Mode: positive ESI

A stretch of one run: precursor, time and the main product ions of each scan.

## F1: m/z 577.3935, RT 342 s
mz: 89.0584, y: 20 | mz: 107.0884, y: 28 | mz: 143.0622, y: 25 | mz: 157.1208, y: 20 | mz: 177.0869, y: 27 | mz: 177.1672, y: 22 | mz: 221.1394, y: 28 | mz: 249.1427, y: 20 | mz: 279.2154, y: 23 | mz: 291.1697, y: 26 | mz: 311.2042, y: 22 | mz: 324.2233, y: 24 | mz: 377.1977, y: 24 | mz: 418.2173, y: 20 | mz: 482.2774, y: 27 | mz: 541.3741, y: 21 | mz: 557.2866, y: 20 | mz: 559.4009, y: 19 | mz: 571.2416, y: 20 | mz: 575.3134, y: 35 | mz: 575.3538, y: 80 | mz: 577.3932, y: 1000

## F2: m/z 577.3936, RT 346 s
mz: 107.0825, y: 32 | mz: 126.0981, y: 35 | mz: 155.1181, y: 37 | mz: 169.0598, y: 38 | mz: 171.1014, y: 38 | mz: 195.1006, y: 39 | mz: 275.1209, y: 44 | mz: 303.1903, y: 30 | mz: 331.2706, y: 44 | mz: 447.2776, y: 38 | mz: 457.1008, y: 36 | mz: 463.1829, y: 33 | mz: 467.3742, y: 34 | mz: 515.2470, y: 31 | mz: 523.3483, y: 30 | mz: 534.3333, y: 31 | mz: 574.0274, y: 47 | mz: 574.3435, y: 66 | mz: 574.8715, y: 34 | mz: 575.3181, y: 84 | mz: 575.3781, y: 81 | mz: 577.3918, y: 1000

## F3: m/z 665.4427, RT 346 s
mz: 87.0439, y: 91 | mz: 107.0876, y: 91 | mz: 133.0898, y: 97 | mz: 149.0094, y: 72 | mz: 175.1165, y: 79 | mz: 223.1487, y: 75 | mz: 317.2141, y: 73 | mz: 318.2077, y: 66 | mz: 325.1845, y: 112 | mz: 347.1568, y: 77 | mz: 353.2773, y: 85 | mz: 371.1646, y: 104 | mz: 461.2655, y: 95 | mz: 473.7902, y: 68 | mz: 475.3117, y: 89 | mz: 644.3929, y: 101 | mz: 647.3918, y: 91 | mz: 662.3476, y: 79 | mz: 662.4011, y: 157 | mz: 663.3469, y: 149 | mz: 663.4157, y: 228 | mz: 665.4476, y: 1000

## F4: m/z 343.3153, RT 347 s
mz: 88.0715, y: 33 | mz: 282.2778, y: 1000 | mz: 283.2842, y: 222 | mz: 326.3081, y: 159 | mz: 327.3065, y: 41

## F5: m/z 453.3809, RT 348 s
mz: 111.0488, y: 236 | mz: 111.1183, y: 242 | mz: 113.0711, y: 841 | mz: 139.0855, y: 210 | mz: 154.8917, y: 204 | mz: 157.0998, y: 217 | mz: 174.1175, y: 268 | mz: 200.1408, y: 198 | mz: 246.1518, y: 223 | mz: 254.1563, y: 198 | mz: 282.2812, y: 956 | mz: 286.2342, y: 229 | mz: 370.7502, y: 210 | mz: 372.1410, y: 217 | mz: 401.1653, y: 217 | mz: 419.1674, y: 427 | mz: 433.3199, y: 248 | mz: 437.3319, y: 268 | mz: 451.2722, y: 318 | mz: 451.3304, y: 242 | mz: 451.3729, y: 414 | mz: 453.3790, y: 1000

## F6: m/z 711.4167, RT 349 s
mz: 133.0851, y: 313 | mz: 151.0768, y: 125 | mz: 154.1241, y: 116 | mz: 187.1098, y: 109 | mz: 195.1432, y: 122 | mz: 209.1256, y: 116 | mz: 227.1314, y: 125 | mz: 279.1851, y: 125 | mz: 312.1572, y: 168 | mz: 371.1631, y: 244 | mz: 385.1837, y: 214 | mz: 449.2985, y: 221 | mz: 523.2911, y: 112 | mz: 567.3306, y: 149 | mz: 600.3217, y: 122 | mz: 658.3419, y: 116 | mz: 673.4305, y: 135 | mz: 694.4285, y: 135 | mz: 708.3993, y: 158 | mz: 709.3708, y: 129 | mz: 709.4319, y: 594 | mz: 711.4098, y: 1000

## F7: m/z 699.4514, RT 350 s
mz: 83.0845, y: 181 | mz: 89.0576, y: 176 | mz: 101.0609, y: 362 | mz: 117.0923, y: 152 | mz: 124.0778, y: 152 | mz: 133.0867, y: 167 | mz: 215.1404, y: 167 | mz: 301.2040, y: 162 | mz: 310.1615, y: 152 | mz: 325.3250, y: 343 | mz: 335.1861, y: 219 | mz: 357.2253, y: 176 | mz: 440.2786, y: 205 | mz: 451.1498, y: 152 | mz: 593.3757, y: 152 | mz: 620.4379, y: 152 | mz: 643.3958, y: 157 | mz: 681.4236, y: 190 | mz: 696.3991, y: 214 | mz: 696.4849, y: 238 | mz: 696.8764, y: 171 | mz: 697.4189, y: 1000

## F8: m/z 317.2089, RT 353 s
mz: 83.0884, y: 56 | mz: 106.0894, y: 83 | mz: 110.0924, y: 61 | mz: 123.0816, y: 51 | mz: 147.1129, y: 48 | mz: 159.0792, y: 51 | mz: 175.1087, y: 53 | mz: 195.1738, y: 71 | mz: 199.1372, y: 58 | mz: 213.0944, y: 83 | mz: 214.1129, y: 63 | mz: 239.2291, y: 71 | mz: 255.1786, y: 116 | mz: 263.0832, y: 68 | mz: 273.1815, y: 76 | mz: 273.2223, y: 88 | mz: 279.2343, y: 73 | mz: 286.1249, y: 86 | mz: 301.2215, y: 68 | mz: 309.1918, y: 53 | mz: 315.1930, y: 164 | mz: 317.2054, y: 1000

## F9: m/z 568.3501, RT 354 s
mz: 89.0578, y: 48 | mz: 95.0866, y: 42 | mz: 133.0849, y: 149 | mz: 166.0910, y: 68 | mz: 174.1310, y: 43 | mz: 177.1117, y: 78 | mz: 188.0976, y: 46 | mz: 211.0983, y: 54 | mz: 291.1728, y: 46 | mz: 307.2640, y: 179 | mz: 308.2690, y: 46 | mz: 311.1494, y: 47 | mz: 313.2790, y: 70 | mz: 524.3976, y: 49 | mz: 548.8548, y: 59 | mz: 565.3052, y: 135 | mz: 565.3295, y: 102 | mz: 565.8495, y: 127 | mz: 566.2997, y: 72 | mz: 566.3375, y: 62 | mz: 566.4252, y: 54 | mz: 568.3505, y: 1000

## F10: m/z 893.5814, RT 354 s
mz: 89.0602, y: 12 | mz: 184.0789, y: 8 | mz: 282.2818, y: 16 | mz: 307.2591, y: 12 | mz: 308.2637, y: 15 | mz: 325.3233, y: 33 | mz: 326.3331, y: 13 | mz: 394.3295, y: 11 | mz: 401.3372, y: 10 | mz: 595.3230, y: 18 | mz: 719.2535, y: 9 | mz: 779.4767, y: 14 | mz: 795.5303, y: 13 | mz: 854.6133, y: 10 | mz: 889.5287, y: 14 | mz: 889.6324, y: 59 | mz: 890.4330, y: 10 | mz: 890.5439, y: 16 | mz: 890.6216, y: 23 | mz: 891.4933, y: 22 | mz: 891.6278, y: 16 | mz: 893.5782, y: 1000

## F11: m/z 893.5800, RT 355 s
mz: 223.1362, y: 11 | mz: 225.1298, y: 7 | mz: 266.2137, y: 8 | mz: 307.2607, y: 14 | mz: 308.2676, y: 12 | mz: 325.2742, y: 11 | mz: 325.3216, y: 27 | mz: 463.2943, y: 8 | mz: 595.3450, y: 8 | mz: 613.3951, y: 9 | mz: 710.4400, y: 12 | mz: 779.4955, y: 14 | mz: 877.4666, y: 7 | mz: 889.5123, y: 9 | mz: 889.5790, y: 11 | mz: 889.6415, y: 31 | mz: 890.4411, y: 12 | mz: 890.6288, y: 23 | mz: 891.5479, y: 15 | mz: 891.6182, y: 14 | mz: 892.0382, y: 8 | mz: 893.5784, y: 1000

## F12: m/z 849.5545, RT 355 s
mz: 146.1053, y: 9 | mz: 147.0925, y: 8 | mz: 211.1474, y: 10 | mz: 227.1267, y: 12 | mz: 243.0844, y: 9 | mz: 309.2717, y: 15 | mz: 325.3249, y: 32 | mz: 326.3354, y: 11 | mz: 385.1826, y: 10 | mz: 455.2667, y: 13 | mz: 485.3263, y: 8 | mz: 522.3076, y: 8 | mz: 551.3130, y: 10 | mz: 673.4489, y: 10 | mz: 735.4511, y: 15 | mz: 736.4494, y: 18 | mz: 751.5233, y: 17 | mz: 845.6104, y: 23 | mz: 846.5090, y: 13 | mz: 847.4426, y: 18 | mz: 847.5251, y: 15 | mz: 849.5538, y: 1000

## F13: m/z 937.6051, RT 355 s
mz: 217.1083, y: 14 | mz: 291.1333, y: 12 | mz: 307.2643, y: 38 | mz: 308.2650, y: 27 | mz: 325.2790, y: 18 | mz: 325.3208, y: 25 | mz: 365.2034, y: 13 | mz: 401.3516, y: 15 | mz: 495.3447, y: 17 | mz: 553.3143, y: 22 | mz: 639.3622, y: 17 | mz: 747.4290, y: 16 | mz: 780.1546, y: 13 | mz: 840.5690, y: 16 | mz: 933.5083, y: 25 | mz: 933.5924, y: 14 | mz: 933.6455, y: 47 | mz: 934.6354, y: 22 | mz: 935.0894, y: 14 | mz: 935.4879, y: 17 | mz: 935.5723, y: 13 | mz: 937.6052, y: 1000

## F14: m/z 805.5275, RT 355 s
mz: 81.0691, y: 12 | mz: 139.0420, y: 12 | mz: 223.1019, y: 12 | mz: 307.2669, y: 38 | mz: 308.2650, y: 25 | mz: 325.3212, y: 14 | mz: 326.3259, y: 16 | mz: 415.1831, y: 21 | mz: 433.1839, y: 20 | mz: 597.3482, y: 13 | mz: 622.3842, y: 15 | mz: 639.3774, y: 12 | mz: 640.3787, y: 16 | mz: 691.4311, y: 30 | mz: 755.3872, y: 12 | mz: 801.4001, y: 13 | mz: 801.5112, y: 12 | mz: 801.5748, y: 34 | mz: 802.4806, y: 30 | mz: 802.5756, y: 19 | mz: 803.4565, y: 23 | mz: 805.5295, y: 1000

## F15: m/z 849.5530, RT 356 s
mz: 89.0621, y: 18 | mz: 112.0833, y: 11 | mz: 184.0697, y: 14 | mz: 211.1486, y: 10 | mz: 307.2666, y: 34 | mz: 308.2655, y: 17 | mz: 325.3197, y: 55 | mz: 326.3248, y: 11 | mz: 336.1987, y: 14 | mz: 551.3024, y: 12 | mz: 666.8975, y: 12 | mz: 735.4410, y: 13 | mz: 751.5130, y: 11 | mz: 752.5178, y: 16 | mz: 845.4349, y: 13 | mz: 845.5017, y: 24 | mz: 845.5975, y: 41 | mz: 846.5002, y: 21 | mz: 846.6097, y: 17 | mz: 847.4576, y: 25 | mz: 847.5436, y: 17 | mz: 849.5530, y: 1000

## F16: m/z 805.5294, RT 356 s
mz: 133.0909, y: 15 | mz: 167.1076, y: 14 | mz: 184.0687, y: 17 | mz: 284.1800, y: 14 | mz: 307.2583, y: 15 | mz: 325.3207, y: 49 | mz: 326.3156, y: 14 | mz: 370.2962, y: 18 | mz: 393.3208, y: 14 | mz: 397.1687, y: 23 | mz: 447.3714, y: 20 | mz: 507.2805, y: 21 | mz: 691.4337, y: 22 | mz: 707.5045, y: 20 | mz: 756.3769, y: 20 | mz: 801.4454, y: 17 | mz: 801.5773, y: 42 | mz: 802.5753, y: 38 | mz: 803.4232, y: 20 | mz: 803.4751, y: 17 | mz: 803.5219, y: 18 | mz: 805.5291, y: 1000

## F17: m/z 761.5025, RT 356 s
mz: 133.0875, y: 31 | mz: 183.1026, y: 25 | mz: 184.0732, y: 18 | mz: 227.1306, y: 17 | mz: 235.1544, y: 17 | mz: 293.7267, y: 18 | mz: 308.2714, y: 51 | mz: 325.3272, y: 36 | mz: 353.2215, y: 22 | mz: 383.2451, y: 18 | mz: 433.1927, y: 19 | mz: 515.3087, y: 20 | mz: 700.0934, y: 15 | mz: 755.3864, y: 27 | mz: 757.4812, y: 22 | mz: 757.5453, y: 16 | mz: 758.4529, y: 19 | mz: 758.5005, y: 28 | mz: 758.5780, y: 20 | mz: 759.4151, y: 47 | mz: 759.4756, y: 42 | mz: 761.5034, y: 1000

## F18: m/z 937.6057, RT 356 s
mz: 111.0785, y: 13 | mz: 173.1184, y: 14 | mz: 246.0711, y: 14 | mz: 251.1117, y: 15 | mz: 307.2645, y: 62 | mz: 308.2692, y: 23 | mz: 325.3268, y: 43 | mz: 326.3092, y: 19 | mz: 367.3761, y: 13 | mz: 411.3299, y: 15 | mz: 435.1711, y: 13 | mz: 644.3117, y: 14 | mz: 823.5021, y: 21 | mz: 840.5795, y: 20 | mz: 933.0463, y: 15 | mz: 933.5319, y: 20 | mz: 933.6395, y: 33 | mz: 934.6307, y: 30 | mz: 935.0603, y: 16 | mz: 935.4940, y: 15 | mz: 935.5461, y: 37 | mz: 937.6042, y: 1000

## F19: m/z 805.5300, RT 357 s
mz: 125.0977, y: 14 | mz: 227.1256, y: 17 | mz: 275.2025, y: 15 | mz: 308.2728, y: 25 | mz: 309.1914, y: 16 | mz: 325.3195, y: 40 | mz: 326.3188, y: 14 | mz: 405.2564, y: 15 | mz: 409.2364, y: 15 | mz: 433.1962, y: 22 | mz: 523.4006, y: 15 | mz: 756.3726, y: 14 | mz: 801.4488, y: 26 | mz: 801.5673, y: 15 | mz: 802.4625, y: 19 | mz: 802.5123, y: 18 | mz: 802.5765, y: 22 | mz: 802.8416, y: 18 | mz: 803.4243, y: 20 | mz: 803.4647, y: 24 | mz: 803.5830, y: 19 | mz: 805.5277, y: 1000

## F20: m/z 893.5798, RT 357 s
mz: 85.0696, y: 13 | mz: 256.2342, y: 17 | mz: 285.0237, y: 15 | mz: 301.2154, y: 17 | mz: 307.2616, y: 19 | mz: 308.2644, y: 27 | mz: 325.3240, y: 78 | mz: 394.3267, y: 15 | mz: 552.3622, y: 17 | mz: 595.3284, y: 34 | mz: 608.0052, y: 15 | mz: 710.4272, y: 13 | mz: 710.9469, y: 20 | mz: 755.8712, y: 14 | mz: 762.4080, y: 15 | mz: 889.5244, y: 17 | mz: 889.6164, y: 17 | mz: 890.5505, y: 18 | mz: 890.6238, y: 16 | mz: 891.4728, y: 26 | mz: 891.6377, y: 25 | mz: 893.5811, y: 1000

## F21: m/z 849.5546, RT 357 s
mz: 153.0984, y: 12 | mz: 167.1080, y: 23 | mz: 177.1145, y: 21 | mz: 253.1511, y: 12 | mz: 308.2687, y: 41 | mz: 317.2076, y: 14 | mz: 325.3204, y: 84 | mz: 326.3211, y: 21 | mz: 353.2067, y: 17 | mz: 501.8132, y: 15 | mz: 621.4055, y: 13 | mz: 665.3851, y: 19 | mz: 666.4139, y: 13 | mz: 666.9240, y: 27 | mz: 681.3989, y: 19 | mz: 735.4632, y: 19 | mz: 845.5984, y: 44 | mz: 846.6065, y: 19 | mz: 847.4599, y: 16 | mz: 847.5430, y: 27 | mz: 847.5779, y: 19 | mz: 849.5544, y: 1000

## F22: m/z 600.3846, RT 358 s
mz: 85.1027, y: 56 | mz: 89.0604, y: 201 | mz: 111.1160, y: 79 | mz: 121.0654, y: 35 | mz: 124.0804, y: 41 | mz: 125.0984, y: 41 | mz: 133.0882, y: 39 | mz: 146.0906, y: 40 | mz: 155.0985, y: 51 | mz: 177.1149, y: 108 | mz: 188.1044, y: 64 | mz: 199.1268, y: 44 | mz: 221.1404, y: 95 | mz: 265.1695, y: 49 | mz: 333.1891, y: 35 | mz: 589.3210, y: 35 | mz: 589.3752, y: 57 | mz: 597.3643, y: 59 | mz: 597.9002, y: 182 | mz: 598.4063, y: 191 | mz: 598.6985, y: 73 | mz: 600.3779, y: 1000

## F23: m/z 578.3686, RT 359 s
mz: 89.0596, y: 170 | mz: 111.1080, y: 28 | mz: 120.0753, y: 28 | mz: 131.0690, y: 31 | mz: 133.0852, y: 153 | mz: 155.0975, y: 109 | mz: 166.0900, y: 65 | mz: 177.1116, y: 178 | mz: 210.1201, y: 65 | mz: 221.1373, y: 50 | mz: 254.1462, y: 37 | mz: 265.1697, y: 28 | mz: 283.2232, y: 32 | mz: 301.2752, y: 36 | mz: 345.2219, y: 28 | mz: 483.2821, y: 50 | mz: 567.3715, y: 36 | mz: 567.8737, y: 52 | mz: 575.3574, y: 122 | mz: 575.8771, y: 135 | mz: 576.3915, y: 136 | mz: 578.3630, y: 1000

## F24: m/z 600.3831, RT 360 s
mz: 85.1020, y: 39 | mz: 89.0609, y: 50 | mz: 99.1151, y: 25 | mz: 133.0870, y: 106 | mz: 144.0776, y: 28 | mz: 175.0938, y: 29 | mz: 177.1123, y: 74 | mz: 199.1263, y: 51 | mz: 221.1380, y: 84 | mz: 232.1284, y: 23 | mz: 283.2214, y: 29 | mz: 294.2152, y: 25 | mz: 316.2209, y: 25 | mz: 338.2306, y: 32 | mz: 589.3853, y: 50 | mz: 589.8787, y: 46 | mz: 590.3924, y: 27 | mz: 597.3672, y: 57 | mz: 597.9029, y: 137 | mz: 598.4033, y: 192 | mz: 598.6993, y: 26 | mz: 600.3770, y: 1000

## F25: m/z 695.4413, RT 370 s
mz: 80.0524, y: 21 | mz: 85.1032, y: 16 | mz: 87.0412, y: 25 | mz: 89.0594, y: 104 | mz: 113.1330, y: 21 | mz: 127.1481, y: 23 | mz: 133.0847, y: 41 | mz: 144.0752, y: 20 | mz: 177.1126, y: 118 | mz: 221.1392, y: 48 | mz: 265.1636, y: 32 | mz: 287.1468, y: 21 | mz: 315.2934, y: 17 | mz: 397.2689, y: 20 | mz: 684.4465, y: 53 | mz: 684.9481, y: 40 | mz: 685.4473, y: 29 | mz: 692.4363, y: 40 | mz: 692.9544, y: 187 | mz: 693.0811, y: 17 | mz: 693.4719, y: 537 | mz: 695.4375, y: 1000

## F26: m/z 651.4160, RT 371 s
mz: 85.1010, y: 19 | mz: 89.0595, y: 51 | mz: 99.1158, y: 16 | mz: 102.0688, y: 22 | mz: 113.1332, y: 13 | mz: 117.0906, y: 17 | mz: 133.0870, y: 121 | mz: 177.1124, y: 96 | mz: 199.1238, y: 65 | mz: 221.1390, y: 31 | mz: 243.1504, y: 47 | mz: 265.1649, y: 29 | mz: 276.1569, y: 14 | mz: 323.2270, y: 16 | mz: 640.4193, y: 42 | mz: 640.9225, y: 29 | mz: 641.4176, y: 15 | mz: 648.4018, y: 42 | mz: 648.7223, y: 17 | mz: 648.9309, y: 206 | mz: 649.4423, y: 404 | mz: 651.4121, y: 1000

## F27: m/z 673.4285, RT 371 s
mz: 85.1019, y: 17 | mz: 89.0610, y: 48 | mz: 113.1316, y: 13 | mz: 133.0871, y: 80 | mz: 144.0771, y: 20 | mz: 177.1117, y: 87 | mz: 199.1269, y: 17 | mz: 221.1370, y: 45 | mz: 243.1525, y: 38 | mz: 252.1573, y: 13 | mz: 265.1634, y: 25 | mz: 279.2042, y: 19 | mz: 315.2868, y: 19 | mz: 441.2663, y: 13 | mz: 467.3174, y: 13 | mz: 582.8645, y: 13 | mz: 662.4316, y: 32 | mz: 662.9348, y: 22 | mz: 670.4225, y: 54 | mz: 670.9445, y: 216 | mz: 671.4477, y: 202 | mz: 673.4257, y: 1000

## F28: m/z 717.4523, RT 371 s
mz: 85.1055, y: 22 | mz: 89.0604, y: 110 | mz: 102.0667, y: 19 | mz: 117.0930, y: 22 | mz: 133.0861, y: 103 | mz: 166.0917, y: 20 | mz: 177.1103, y: 33 | mz: 199.0970, y: 23 | mz: 221.1388, y: 44 | mz: 291.2326, y: 19 | mz: 375.2026, y: 26 | mz: 419.2224, y: 17 | mz: 455.3668, y: 21 | mz: 685.4111, y: 20 | mz: 703.4149, y: 21 | mz: 706.9415, y: 23 | mz: 707.4694, y: 26 | mz: 714.4426, y: 45 | mz: 714.9696, y: 301 | mz: 715.4704, y: 248 | mz: 715.5475, y: 19 | mz: 717.4515, y: 1000

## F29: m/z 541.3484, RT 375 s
mz: 85.1018, y: 47 | mz: 89.0603, y: 107 | mz: 99.1175, y: 20 | mz: 113.1330, y: 19 | mz: 124.0813, y: 14 | mz: 133.0855, y: 116 | mz: 146.0941, y: 24 | mz: 155.0993, y: 19 | mz: 177.1131, y: 81 | mz: 178.1121, y: 14 | mz: 199.1241, y: 31 | mz: 210.1163, y: 20 | mz: 221.1376, y: 57 | mz: 439.7525, y: 15 | mz: 530.3546, y: 55 | mz: 530.8596, y: 19 | mz: 531.3536, y: 21 | mz: 538.3387, y: 77 | mz: 538.8480, y: 48 | mz: 539.3671, y: 58 | mz: 539.8365, y: 14 | mz: 541.3457, y: 1000

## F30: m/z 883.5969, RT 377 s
mz: 89.0646, y: 9 | mz: 133.0843, y: 5 | mz: 371.3245, y: 9 | mz: 393.3152, y: 8 | mz: 879.6443, y: 24 | mz: 880.4559, y: 6 | mz: 880.5217, y: 9 | mz: 880.6591, y: 17 | mz: 881.5729, y: 25 | mz: 881.6245, y: 13 | mz: 883.5950, y: 1000
